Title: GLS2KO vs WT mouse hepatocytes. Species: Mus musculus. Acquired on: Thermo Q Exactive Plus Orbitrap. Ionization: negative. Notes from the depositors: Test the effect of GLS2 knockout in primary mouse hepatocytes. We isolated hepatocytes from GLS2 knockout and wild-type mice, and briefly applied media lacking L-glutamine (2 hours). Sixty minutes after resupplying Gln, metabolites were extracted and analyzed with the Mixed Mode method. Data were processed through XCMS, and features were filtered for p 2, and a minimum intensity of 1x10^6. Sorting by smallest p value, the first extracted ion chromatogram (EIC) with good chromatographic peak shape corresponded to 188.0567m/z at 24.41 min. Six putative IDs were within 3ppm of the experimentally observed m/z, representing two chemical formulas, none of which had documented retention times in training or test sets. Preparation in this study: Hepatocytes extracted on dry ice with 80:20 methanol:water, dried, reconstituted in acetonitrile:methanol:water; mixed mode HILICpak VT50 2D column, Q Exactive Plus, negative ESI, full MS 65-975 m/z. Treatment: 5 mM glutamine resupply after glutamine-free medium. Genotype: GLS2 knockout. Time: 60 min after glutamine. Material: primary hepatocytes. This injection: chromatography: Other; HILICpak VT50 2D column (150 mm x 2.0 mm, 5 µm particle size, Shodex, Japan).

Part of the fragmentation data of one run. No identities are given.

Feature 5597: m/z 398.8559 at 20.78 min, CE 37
Abundant, > 50 %: m/z 126.9053
Less abundant, 10–50 %: m/z 194.8933
Low abundance, ≤ 10 %: m/z 225.6590, 88.8555

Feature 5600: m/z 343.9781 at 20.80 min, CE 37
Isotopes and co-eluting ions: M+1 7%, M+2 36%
Abundant, > 50 %: m/z 98.9493
Less abundant, 10–50 %: m/z 72.3992
Low abundance, ≤ 10 %: m/z 286.4826, 60.7008, 103.4405, 94.7594, 61.7322, 85.6805, 62.2704, 118.9652, 108.6958, 89.8324, 104.1355

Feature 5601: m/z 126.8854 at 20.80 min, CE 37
Abundant, > 50 %: m/z 126.9053

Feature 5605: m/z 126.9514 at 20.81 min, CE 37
Abundant, > 50 %: m/z 126.9052
Low abundance, ≤ 10 %: m/z 127.0496

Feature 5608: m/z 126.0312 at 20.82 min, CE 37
Abundant, > 50 %: m/z 52.2437, 73.4081, 54.4842, 50.6571, 55.7277, 66.6693

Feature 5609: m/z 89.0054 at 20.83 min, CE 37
Abundant, > 50 %: m/z 61.8507, 56.0054, 75.2074, 53.9877

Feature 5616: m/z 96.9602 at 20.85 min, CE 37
Abundant, > 50 %: m/z 96.9603
Less abundant, 10–50 %: m/z 78.9592
Low abundance, ≤ 10 %: m/z 50.2442, 74.5503, 85.8848

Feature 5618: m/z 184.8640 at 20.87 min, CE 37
Abundant, > 50 %: m/z 126.9053
Less abundant, 10–50 %: m/z 184.8638, 71.1642

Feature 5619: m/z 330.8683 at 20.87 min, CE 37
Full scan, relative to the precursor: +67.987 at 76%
Abundant, > 50 %: m/z 126.9052
Less abundant, 10–50 %: m/z 194.8922, 72.6450, 223.0565, 76.2930, 92.3314, 86.7776
Low abundance, ≤ 10 %: m/z 81.7046, 55.4043, 75.3777, 54.1778

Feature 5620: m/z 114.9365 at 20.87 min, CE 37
Abundant, > 50 %: m/z 114.9364
Less abundant, 10–50 %: m/z 95.3839, 77.5358, 57.1188, 71.3204, 89.2916, 107.5674, 51.2529

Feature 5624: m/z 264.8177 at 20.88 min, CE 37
Abundant, > 50 %: m/z 98.9493, 126.9052
Low abundance, ≤ 10 %: m/z 264.8188, 112.9862, 177.1337, 111.0140

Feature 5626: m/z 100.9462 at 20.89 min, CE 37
Abundant, > 50 %: m/z 100.9461
Low abundance, ≤ 10 %: m/z 84.9513

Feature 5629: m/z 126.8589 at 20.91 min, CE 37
Abundant, > 50 %: m/z 126.9052

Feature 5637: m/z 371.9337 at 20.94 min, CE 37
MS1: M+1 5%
Abundant, > 50 %: m/z 126.9054

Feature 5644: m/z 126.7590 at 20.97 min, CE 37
Abundant, > 50 %: m/z 126.9054

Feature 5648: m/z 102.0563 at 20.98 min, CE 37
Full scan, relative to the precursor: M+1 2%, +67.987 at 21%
Abundant, > 50 %: m/z 102.0563
Less abundant, 10–50 %: m/z 72.1256, 53.6022

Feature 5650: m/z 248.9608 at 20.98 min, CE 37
Abundant, > 50 %: m/z 98.9493
Less abundant, 10–50 %: m/z 126.9055
Low abundance, ≤ 10 %: m/z 112.9859

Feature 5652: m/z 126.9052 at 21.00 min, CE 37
Abundant, > 50 %: m/z 126.9054

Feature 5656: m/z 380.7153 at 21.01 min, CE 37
Abundant, > 50 %: m/z 126.9053
Less abundant, 10–50 %: m/z 380.7157

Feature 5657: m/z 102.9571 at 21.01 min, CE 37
Abundant, > 50 %: m/z 59.0138
Low abundance, ≤ 10 %: m/z 68.6106, 75.8673

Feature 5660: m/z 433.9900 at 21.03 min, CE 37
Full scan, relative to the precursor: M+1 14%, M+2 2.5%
Abundant, > 50 %: m/z 126.9053
Low abundance, ≤ 10 %: m/z 306.0787

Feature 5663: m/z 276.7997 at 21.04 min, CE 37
Abundant, > 50 %: m/z 126.9053, 276.8000

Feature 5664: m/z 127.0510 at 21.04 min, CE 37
Abundant, > 50 %: m/z 126.9054

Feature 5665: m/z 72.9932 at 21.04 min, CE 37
Abundant, > 50 %: m/z 72.9934

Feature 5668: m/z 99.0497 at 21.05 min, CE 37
Abundant, > 50 %: m/z 82.9543
Less abundant, 10–50 %: m/z 99.0486

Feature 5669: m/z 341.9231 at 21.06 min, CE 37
Abundant, > 50 %: m/z 126.9055
Low abundance, ≤ 10 %: m/z 74.7111, 110.2286, 190.6357, 97.8167, 55.5777, 52.8299, 240.9272, 167.4930, 86.4109, 192.1210

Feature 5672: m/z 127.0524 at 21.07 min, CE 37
Abundant, > 50 %: m/z 126.9053
Low abundance, ≤ 10 %: m/z 127.0488

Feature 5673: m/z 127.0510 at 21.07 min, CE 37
Abundant, > 50 %: m/z 126.9053
Low abundance, ≤ 10 %: m/z 127.0494

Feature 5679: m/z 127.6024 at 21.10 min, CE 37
Abundant, > 50 %: m/z 71.2822, 71.2782
Less abundant, 10–50 %: m/z 59.3245, 50.8205

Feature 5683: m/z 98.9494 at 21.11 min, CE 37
Abundant, > 50 %: m/z 98.9493
Low abundance, ≤ 10 %: m/z 82.9544

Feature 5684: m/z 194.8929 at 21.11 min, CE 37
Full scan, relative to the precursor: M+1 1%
Abundant, > 50 %: m/z 126.9054
Low abundance, ≤ 10 %: m/z 194.8929

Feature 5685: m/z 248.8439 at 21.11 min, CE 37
Abundant, > 50 %: m/z 98.9492
Less abundant, 10–50 %: m/z 248.8441
Low abundance, ≤ 10 %: m/z 126.9051, 112.9860

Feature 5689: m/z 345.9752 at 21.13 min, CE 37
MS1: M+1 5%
Abundant, > 50 %: m/z 100.9463
Less abundant, 10–50 %: m/z 150.2584, 72.7519, 104.6707, 314.3949, 186.4818, 125.7978, 55.6177, 58.3845, 282.2620, 74.6832

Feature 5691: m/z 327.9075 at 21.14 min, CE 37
Abundant, > 50 %: m/z 126.9054
Less abundant, 10–50 %: m/z 294.0715, 181.0600, 238.0822, 150.0179, 128.0353, 250.0812
Low abundance, ≤ 10 %: m/z 167.0445, 207.0390, 221.0556, 253.0275, 219.0397, 160.0077, 199.0163

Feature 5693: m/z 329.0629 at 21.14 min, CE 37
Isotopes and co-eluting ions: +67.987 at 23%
Abundant, > 50 %: m/z 329.0627
Less abundant, 10–50 %: m/z 126.9055, 117.1530, 207.0388
Low abundance, ≤ 10 %: m/z 142.8123

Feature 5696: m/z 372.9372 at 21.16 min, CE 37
Abundant, > 50 %: m/z 126.9054
Low abundance, ≤ 10 %: m/z 72.3601, 347.6398, 112.4147

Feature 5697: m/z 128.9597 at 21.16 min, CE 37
Abundant, > 50 %: m/z 68.4111, 55.7561, 62.5778

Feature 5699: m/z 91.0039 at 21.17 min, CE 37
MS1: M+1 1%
Abundant, > 50 %: m/z 73.5726, 63.0129, 75.2493, 51.0368

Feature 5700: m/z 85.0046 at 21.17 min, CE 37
Abundant, > 50 %: m/z 85.0045
Less abundant, 10–50 %: m/z 72.4082, 61.3275, 61.0616, 81.4064, 66.4504, 50.3819, 78.8269

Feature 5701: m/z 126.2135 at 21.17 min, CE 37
Abundant, > 50 %: m/z 126.2137
Less abundant, 10–50 %: m/z 51.2753, 54.6786, 95.1806, 73.6580, 53.4070, 50.6202
